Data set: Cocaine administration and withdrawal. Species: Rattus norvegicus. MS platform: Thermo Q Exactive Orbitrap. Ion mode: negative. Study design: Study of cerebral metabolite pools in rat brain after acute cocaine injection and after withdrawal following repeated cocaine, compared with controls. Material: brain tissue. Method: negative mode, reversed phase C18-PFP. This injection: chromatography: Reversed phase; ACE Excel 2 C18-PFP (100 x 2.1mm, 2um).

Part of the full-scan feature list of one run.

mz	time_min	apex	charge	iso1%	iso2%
132.0	0.62	1.5e5	-	-	-
289.1	0.62	1.1e5	1	23	-
140.0	0.62	9.9e4	-	-	-
128.0	0.62	8.7e4	-	-	-
399.1	0.62	6.8e4	-	-	-
666.9	0.62	6.1e4	-	-	-
195.0	0.63	2.3e6	1	7	1
308.1	0.63	6.4e4	-	-	-
218.1	0.63	4.5e4	-	-	-
165.0	0.64	2.3e5	1	10	-
135.0	0.64	1.4e5	-	-	-
217.0	0.64	3.7e4	-	-	-
104.0	0.65	2.1e5	-	-	-
245.0	0.65	1.8e5	1	18	10
606.1	0.65	4.8e4	-	-	-
271.2	0.65	3.8e4	-	-	-
89.0	0.65	1.4e6	1	4	-
124.0	0.65	4.3e5	1	7	6
236.0	0.65	8.3e4	-	-	-
266.9	0.65	6.2e4	-	-	-
361.0	0.65	5.7e4	-	-	-
183.0	0.65	5.2e4	-	-	-
335.9	0.65	4.8e4	-	-	-
350.7	0.65	4.6e4	-	-	-
352.0	0.65	4.3e4	-	-	-
388.9	0.65	4.2e4	1	41	-
273.0	0.65	4.1e4	-	-	-
529.6	0.65	3.9e4	-	-	-
214.1	0.66	8.4e5	1	7	3
88.1	0.66	4.0e5	-	-	-
311.0	0.66	4.7e4	-	-	-
404.8	0.66	4.4e4	-	-	-
291.1	0.66	4.2e4	-	-	-
314.0	0.66	3.9e4	-	-	-
284.1	0.66	3.9e4	-	-	-
464.9	0.66	3.7e4	-	-	-
118.0	0.67	8.4e5	-	-	-
145.1	0.67	1.7e5	-	-	-
400.9	0.67	7.2e4	1	42	-
275.1	0.67	6.7e4	-	-	-
